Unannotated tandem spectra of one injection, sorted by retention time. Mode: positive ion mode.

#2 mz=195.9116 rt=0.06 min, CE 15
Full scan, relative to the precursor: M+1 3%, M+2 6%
strong (>30%): 138.025 153.913 113.966 116.979 118.034 167.181 162.046 123.954 103.002 118.920 167.083 193.188 178.102

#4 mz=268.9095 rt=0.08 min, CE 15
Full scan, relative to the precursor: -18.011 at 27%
strong (>30%): 151.905 164.928 173.913 180.921 149.908 208.885 166.931 194.921 195.928 167.920 210.878

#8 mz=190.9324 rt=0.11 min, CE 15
strong (>30%): 119.061 176.991 107.049 152.991 138.914 169.085 141.940 118.918 124.167 164.902 179.938

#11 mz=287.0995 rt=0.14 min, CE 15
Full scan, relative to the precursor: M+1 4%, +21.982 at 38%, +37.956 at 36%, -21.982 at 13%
strong (>30%): 209.871 150.023 209.944 209.878 244.163
medium (5-30%): 210.870 250.899 193.870 228.119 227.884 270.895 263.902 181.919 247.872 218.936 285.345 200.861 113.910

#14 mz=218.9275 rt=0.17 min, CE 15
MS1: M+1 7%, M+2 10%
strong (>30%): 118.921 151.920 123.075 169.941 203.141 166.929 172.941 121.111 144.082 103.958 217.087 133.908 164.971 168.005
medium (5-30%): 138.964 152.922 172.994 208.061

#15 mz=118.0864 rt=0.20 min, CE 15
strong (>30%): 103.056

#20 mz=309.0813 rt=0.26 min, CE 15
strong (>30%): 209.873
medium (5-30%): 250.899 210.877 227.884 192.870 211.870 268.910 210.871
weak (<5%): 107.856

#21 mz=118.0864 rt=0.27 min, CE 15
strong (>30%): 117.316

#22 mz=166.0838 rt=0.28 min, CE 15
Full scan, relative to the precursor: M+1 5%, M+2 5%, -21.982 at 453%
strong (>30%): 166.083

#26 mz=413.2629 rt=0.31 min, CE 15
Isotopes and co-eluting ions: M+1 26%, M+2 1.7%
strong (>30%): 344.813 268.798 248.821 304.042 413.265 311.834 267.169 268.850 413.258 173.013 293.827 366.968 175.101 188.860 214.811 302.894 355.759 361.164

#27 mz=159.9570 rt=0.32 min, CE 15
strong (>30%): 121.028

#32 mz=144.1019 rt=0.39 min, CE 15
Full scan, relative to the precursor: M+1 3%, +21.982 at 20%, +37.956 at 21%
strong (>30%): 144.104 144.098
medium (5-30%): 127.057

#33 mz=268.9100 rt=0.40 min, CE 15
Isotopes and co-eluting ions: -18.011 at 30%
strong (>30%): 132.902 200.848 132.906
medium (5-30%): 156.976 168.149 182.919 199.930 165.925 265.124 166.936 147.996 172.863 220.804 148.923 193.863 229.893 134.906 150.916

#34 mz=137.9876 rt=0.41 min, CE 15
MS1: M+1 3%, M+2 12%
strong (>30%): 106.410 122.098

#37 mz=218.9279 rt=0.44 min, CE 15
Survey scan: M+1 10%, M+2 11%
strong (>30%): 151.923 130.901 192.007 136.930 177.105 216.991 118.918 135.929 213.025 136.925
medium (5-30%): 165.907 115.045 147.093 188.874 143.075 153.173 129.972 133.000

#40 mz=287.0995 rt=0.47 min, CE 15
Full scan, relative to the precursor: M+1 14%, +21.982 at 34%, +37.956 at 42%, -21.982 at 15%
strong (>30%): 209.873 192.871 144.099
medium (5-30%): 200.925 227.886 210.877 210.886 133.906 212.868 263.248 150.917 210.864 192.910 230.878 154.899 226.105 250.898 211.871

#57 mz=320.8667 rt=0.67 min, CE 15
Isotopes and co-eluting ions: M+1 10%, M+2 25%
strong (>30%): 112.896 207.054 186.087 102.941 262.893 263.038 264.848 261.049 250.905 263.069 202.884 231.950 186.911 193.009 197.242 201.930 212.851
medium (5-30%): 164.917

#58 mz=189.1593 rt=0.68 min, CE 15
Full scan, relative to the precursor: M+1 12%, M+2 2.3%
strong (>30%): 114.092

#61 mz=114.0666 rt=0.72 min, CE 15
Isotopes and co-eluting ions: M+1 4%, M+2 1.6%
strong (>30%): 114.065 112.059 114.068 101.048 102.947 104.060 104.092
medium (5-30%): 110.898 107.005 101.018

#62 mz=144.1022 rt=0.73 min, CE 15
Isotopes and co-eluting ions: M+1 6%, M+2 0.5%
strong (>30%): 144.102
weak (<5%): 102.056

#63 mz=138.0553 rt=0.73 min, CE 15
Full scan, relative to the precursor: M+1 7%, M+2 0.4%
strong (>30%): 138.055
weak (<5%): 124.751

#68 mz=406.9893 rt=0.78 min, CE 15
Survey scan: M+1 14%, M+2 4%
strong (>30%): 114.948 132.957 182.940 182.935 128.964 156.958 168.960
medium (5-30%): 110.953 170.936 158.975 130.981 337.054 230.957 140.963 123.010 156.963 292.936 152.966

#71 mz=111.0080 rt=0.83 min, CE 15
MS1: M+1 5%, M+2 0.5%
strong (>30%): 110.070

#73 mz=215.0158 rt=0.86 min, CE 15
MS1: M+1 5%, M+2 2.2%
strong (>30%): 129.970 112.077 212.065 197.046 121.884 172.862 173.074 176.966 102.036 118.923 150.965 203.023 187.823 159.068 112.089 185.958 169.100 206.162

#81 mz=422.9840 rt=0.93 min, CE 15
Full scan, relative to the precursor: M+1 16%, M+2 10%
strong (>30%): 124.991 114.948
medium (5-30%): 140.963 168.981 112.969 172.991 130.980 150.970 186.991 156.957 184.953 132.958 200.985 128.965 158.972 182.938 140.988 143.987

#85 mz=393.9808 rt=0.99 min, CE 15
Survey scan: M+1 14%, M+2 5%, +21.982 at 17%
strong (>30%): 201.955 155.950 145.965 131.951
medium (5-30%): 109.982 283.326 113.938 249.087 139.954 261.167 242.892 170.977 293.063 121.164 148.041 324.253 332.675 101.972

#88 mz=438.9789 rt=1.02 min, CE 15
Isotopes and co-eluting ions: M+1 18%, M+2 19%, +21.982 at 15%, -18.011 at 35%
strong (>30%): 140.964 130.980 112.969 155.950 114.947 201.955 202.957 145.965 132.959
medium (5-30%): 111.961 184.955 142.943 113.942 156.958 152.903 173.961 154.977 131.951

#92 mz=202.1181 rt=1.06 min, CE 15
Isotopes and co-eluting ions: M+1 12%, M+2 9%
strong (>30%): 130.065
medium (5-30%): 157.076 131.070 158.129 158.079

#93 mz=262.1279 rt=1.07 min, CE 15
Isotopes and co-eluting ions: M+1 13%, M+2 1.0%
strong (>30%): 101.024 262.126 140.983 123.135 170.083 111.056 107.024 223.015 164.920 164.192
medium (5-30%): 146.925 217.207 147.077 210.041 145.104 110.993 118.916 134.035

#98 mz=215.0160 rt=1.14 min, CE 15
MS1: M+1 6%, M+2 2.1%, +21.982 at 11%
strong (>30%): 164.005 114.983 118.921 119.049 122.974 136.935 166.964 121.064 161.129 134.903
medium (5-30%): 142.039

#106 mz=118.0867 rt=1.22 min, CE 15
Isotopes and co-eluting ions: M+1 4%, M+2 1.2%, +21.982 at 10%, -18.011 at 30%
strong (>30%): 118.087 103.053

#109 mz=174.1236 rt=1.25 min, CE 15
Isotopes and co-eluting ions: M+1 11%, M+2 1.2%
strong (>30%): 111.009 139.853 113.040 170.984 156.960 156.982 171.802 138.065 129.019 171.147 174.124 160.075 122.981 124.018 159.071 151.008 128.049 131.910

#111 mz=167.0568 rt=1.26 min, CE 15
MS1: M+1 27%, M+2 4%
strong (>30%): 100.075 110.036 111.041
medium (5-30%): 124.052 109.073 155.057 151.032 167.056 154.066 142.097 128.063 124.095 128.068 110.063 145.907 149.048 136.018 123.120

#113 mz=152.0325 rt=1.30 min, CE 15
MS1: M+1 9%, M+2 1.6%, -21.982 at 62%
strong (>30%): 135.031 122.024 126.092 108.044 136.037 109.046 137.042 136.041 109.055 110.059 111.066 127.056

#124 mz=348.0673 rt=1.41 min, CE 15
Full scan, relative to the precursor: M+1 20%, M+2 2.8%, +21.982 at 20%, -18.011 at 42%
strong (>30%): 154.068 170.972 208.077 182.059 229.097 137.060 146.980 155.003 155.902 182.152 166.964 239.007 130.064 228.030 144.105 156.915 203.993 297.092

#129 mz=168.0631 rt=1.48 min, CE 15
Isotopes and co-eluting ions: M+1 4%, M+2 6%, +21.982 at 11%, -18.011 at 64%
strong (>30%): 124.049 140.050 115.055 136.041 150.029
medium (5-30%): 125.055 156.061 112.965 123.070

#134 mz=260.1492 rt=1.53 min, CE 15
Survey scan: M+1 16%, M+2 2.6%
strong (>30%): 151.924 148.022 144.102 201.072 160.973 125.011 136.924 172.010 154.088 201.979 155.003 114.958 149.043
medium (5-30%): 132.904 175.967 188.178 200.871 219.934

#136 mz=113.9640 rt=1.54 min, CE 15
strong (>30%): 109.031

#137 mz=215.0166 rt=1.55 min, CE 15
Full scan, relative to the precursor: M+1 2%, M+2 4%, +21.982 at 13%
strong (>30%): 120.014 136.933 117.057 139.980 178.989 175.101 176.016 130.121 138.051 168.923 140.036 151.847 117.957 133.171 118.920 213.056 112.077 166.946

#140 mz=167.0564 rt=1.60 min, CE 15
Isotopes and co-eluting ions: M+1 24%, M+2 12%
strong (>30%): 124.051
medium (5-30%): 150.029 167.058 125.054 109.064
weak (<5%): 108.042

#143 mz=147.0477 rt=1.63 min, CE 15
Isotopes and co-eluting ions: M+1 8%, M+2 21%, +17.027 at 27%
strong (>30%): 122.061 105.056 118.067 128.051 105.046 121.029 120.044 123.160

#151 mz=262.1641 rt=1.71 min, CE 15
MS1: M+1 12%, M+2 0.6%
strong (>30%): 262.166
medium (5-30%): 213.040 130.049 100.127 204.123 225.056 144.103 136.051 134.899 127.007 229.136 204.040 214.120 106.993 146.829 148.954 197.195 223.993

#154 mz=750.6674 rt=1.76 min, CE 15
strong (>30%): 535.234 315.120 387.056 479.154 249.042 439.958 409.186 189.007 699.273 182.996 554.668 440.232 471.186 690.123 253.092 304.014 215.051 331.059

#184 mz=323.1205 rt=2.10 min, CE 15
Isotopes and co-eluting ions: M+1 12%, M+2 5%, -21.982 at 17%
strong (>30%): 190.034 144.102 185.069 130.068 137.977 121.028 237.022 130.927 167.069 175.114 282.118 323.118 219.056 195.010 233.107 138.001 189.074 230.080

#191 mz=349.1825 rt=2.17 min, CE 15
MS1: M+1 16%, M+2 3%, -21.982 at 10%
strong (>30%): 349.182
weak (<5%): 124.010 170.059 283.289 191.074 135.043 120.082

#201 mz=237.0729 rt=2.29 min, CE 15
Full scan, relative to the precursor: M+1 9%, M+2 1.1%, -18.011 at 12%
strong (>30%): 135.011 155.036 118.060 137.026 124.040 124.008 132.903 136.080 163.009 135.065 166.076 152.041 201.128 121.979 222.008 106.075
medium (5-30%): 149.039 192.073

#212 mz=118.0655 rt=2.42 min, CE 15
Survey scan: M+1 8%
strong (>30%): 118.065 107.901
medium (5-30%): 118.069

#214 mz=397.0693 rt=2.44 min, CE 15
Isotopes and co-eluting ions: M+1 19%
strong (>30%): 186.015 174.025 178.055 180.055 131.988 335.792 183.037 241.074 187.021 382.012 193.947 123.991 171.118 223.097 130.064 170.059 201.061 256.995

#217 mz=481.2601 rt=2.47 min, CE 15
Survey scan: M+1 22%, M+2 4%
strong (>30%): 481.260
weak (<5%): 481.164

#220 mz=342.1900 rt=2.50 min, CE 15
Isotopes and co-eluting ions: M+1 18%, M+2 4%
strong (>30%): 163.075 342.189 135.081 143.022 117.068 128.062 282.112 126.091 239.953 141.021 145.078 148.008 172.077 240.065 239.062 145.068 267.076 187.990

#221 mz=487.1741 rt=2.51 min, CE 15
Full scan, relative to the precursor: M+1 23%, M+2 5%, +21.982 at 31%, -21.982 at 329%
strong (>30%): 144.103 313.195 381.180 487.175 278.095 218.008 311.078 236.001 237.157 303.998 398.110 168.050 385.060 310.198 192.098 428.859 113.989 126.968

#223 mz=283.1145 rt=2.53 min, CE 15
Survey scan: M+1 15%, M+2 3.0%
strong (>30%): 283.115
medium (5-30%): 156.971 173.967 117.978 198.990 197.108 121.993 265.140 146.907 114.025 165.170 119.088 270.812 255.119 141.034 142.145 161.085 280.072

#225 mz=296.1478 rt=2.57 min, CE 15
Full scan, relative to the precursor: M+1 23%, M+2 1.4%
strong (>30%): 144.042 173.985 170.978 202.047 210.039 168.085 169.988 199.979 131.049 173.068 125.050 159.082 180.058 271.114 104.047 159.943 214.017 193.054

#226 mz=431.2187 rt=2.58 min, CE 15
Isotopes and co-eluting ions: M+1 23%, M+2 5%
strong (>30%): 144.045 256.976
medium (5-30%): 269.985 145.050 198.971 257.978 195.032 165.020 195.119 227.258 265.991 253.020 130.067 216.979 243.001 117.060 188.988 288.077

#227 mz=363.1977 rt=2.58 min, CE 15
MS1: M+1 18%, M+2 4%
strong (>30%): 145.086 138.130 189.000 117.071 124.075 131.085 163.115 119.085 195.942 254.132 147.083 133.980 188.003 189.095 170.059 147.078 163.998 185.051

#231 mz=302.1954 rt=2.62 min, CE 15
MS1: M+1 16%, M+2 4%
strong (>30%): 302.195 212.111 157.975 230.011 261.035 144.101 123.080 241.099 167.072 172.863 159.123 176.919 111.027 141.073 210.869 124.012 131.000 173.986

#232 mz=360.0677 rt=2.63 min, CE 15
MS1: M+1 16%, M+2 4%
strong (>30%): 273.122 241.095 301.118
medium (5-30%): 175.007 213.100 204.032 227.119 228.093 199.085 200.091 302.116 240.116 283.109 316.907 284.119 170.083 278.968 185.106

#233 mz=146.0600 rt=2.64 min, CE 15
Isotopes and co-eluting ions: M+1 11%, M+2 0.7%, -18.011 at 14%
strong (>30%): 128.048 146.059 128.053
medium (5-30%): 101.035 131.092 128.058 134.048 100.019 104.059

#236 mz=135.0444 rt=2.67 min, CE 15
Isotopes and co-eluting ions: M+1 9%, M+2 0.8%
strong (>30%): 135.044 127.555

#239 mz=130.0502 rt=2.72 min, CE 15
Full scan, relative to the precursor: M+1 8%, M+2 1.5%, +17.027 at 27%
strong (>30%): 105.834

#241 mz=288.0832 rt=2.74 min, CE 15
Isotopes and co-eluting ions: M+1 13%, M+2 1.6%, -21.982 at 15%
strong (>30%): 131.085 282.852 210.916 133.123 160.992 135.080 155.801 110.035 138.091 257.958 117.070 115.055 110.061 139.050 144.996 147.081 149.097 177.091

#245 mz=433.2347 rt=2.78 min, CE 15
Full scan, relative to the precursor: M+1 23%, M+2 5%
strong (>30%): 270.034 271.036 161.975 271.104 133.982 372.242 135.080 160.086 152.077 178.980 197.092 162.983 161.131 249.100 232.980 144.099 170.073 223.163

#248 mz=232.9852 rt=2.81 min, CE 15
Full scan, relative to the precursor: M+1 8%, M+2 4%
strong (>30%): 153.027 170.030 153.031 130.075 157.064 130.067 142.074 147.983 188.112 103.055 147.025 130.062 117.069 131.988 169.097
medium (5-30%): 189.126 149.986 119.048

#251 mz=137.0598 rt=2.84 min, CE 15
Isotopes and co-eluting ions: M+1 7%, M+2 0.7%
strong (>30%): 121.075

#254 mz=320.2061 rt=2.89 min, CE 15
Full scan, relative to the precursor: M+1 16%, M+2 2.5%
strong (>30%): 121.102 166.008 162.110 171.070 144.081 123.044 166.939 203.070 103.984 159.117 177.972 172.006 211.070 302.184 130.023 155.998 189.088 103.038

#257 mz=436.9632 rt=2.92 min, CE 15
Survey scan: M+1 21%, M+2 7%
strong (>30%): 166.052 282.190 107.090 194.080
medium (5-30%): 373.113 310.923 231.973 166.058 244.055 195.082 283.047 109.983 327.219 117.072 191.205 218.999 401.209 207.092

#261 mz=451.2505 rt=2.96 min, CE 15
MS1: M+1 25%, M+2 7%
strong (>30%): 451.250
weak (<5%): 413.268 237.041 233.050 299.366 279.143 277.181 184.089 209.043 179.017 375.317 219.036 239.930 262.028 277.171 264.799 266.027 392.070

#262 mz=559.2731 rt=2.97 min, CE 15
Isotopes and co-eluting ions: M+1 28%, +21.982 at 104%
strong (>30%): 342.001 232.987 455.194 300.086 139.069 518.107 305.125 133.099 363.094 251.187 151.078 349.227 255.086 259.914 328.099 107.089 347.223 329.207

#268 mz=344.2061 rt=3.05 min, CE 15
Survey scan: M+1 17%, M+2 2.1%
strong (>30%): 147.079 344.202 181.063 290.078 133.980 183.044 169.098 219.834 293.101 166.092 173.025 173.862 295.074 119.126 167.100 161.131 120.094 130.065

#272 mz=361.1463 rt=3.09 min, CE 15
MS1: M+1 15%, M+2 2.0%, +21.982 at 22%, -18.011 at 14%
strong (>30%): 185.114 223.043 220.150 282.349 185.122 304.276 233.065 237.102 214.839 231.259 136.935 167.035 320.337 147.051 223.067 229.158 318.994 180.906

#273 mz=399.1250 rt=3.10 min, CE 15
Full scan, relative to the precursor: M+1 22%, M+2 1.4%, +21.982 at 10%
strong (>30%): 181.051 181.057 225.044 187.042 207.071
medium (5-30%): 223.090 305.200 221.067 260.128 199.064 279.095 352.382 213.021 225.053 223.066 160.989 189.020 272.170

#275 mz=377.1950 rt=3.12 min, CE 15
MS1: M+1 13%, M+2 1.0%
strong (>30%): 199.098 377.194 138.135 250.105 170.961 181.076 201.091 336.192 201.010 165.024 144.043 189.023 111.011 176.106 203.069 220.934 246.132 247.063

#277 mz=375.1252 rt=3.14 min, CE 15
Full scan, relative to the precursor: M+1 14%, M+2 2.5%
strong (>30%): 199.094
medium (5-30%): 368.290
weak (<5%): 318.050 200.094 191.030 106.932 211.099

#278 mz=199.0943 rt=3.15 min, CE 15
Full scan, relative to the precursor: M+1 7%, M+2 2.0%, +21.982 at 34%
strong (>30%): 145.088 174.092 174.088 135.024
medium (5-30%): 107.025 173.085 170.002 154.179 175.099 128.062 126.921 154.064 159.079 146.098 103.037 133.052 101.026 115.967

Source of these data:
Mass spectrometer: Waters SYNAPT G2-S
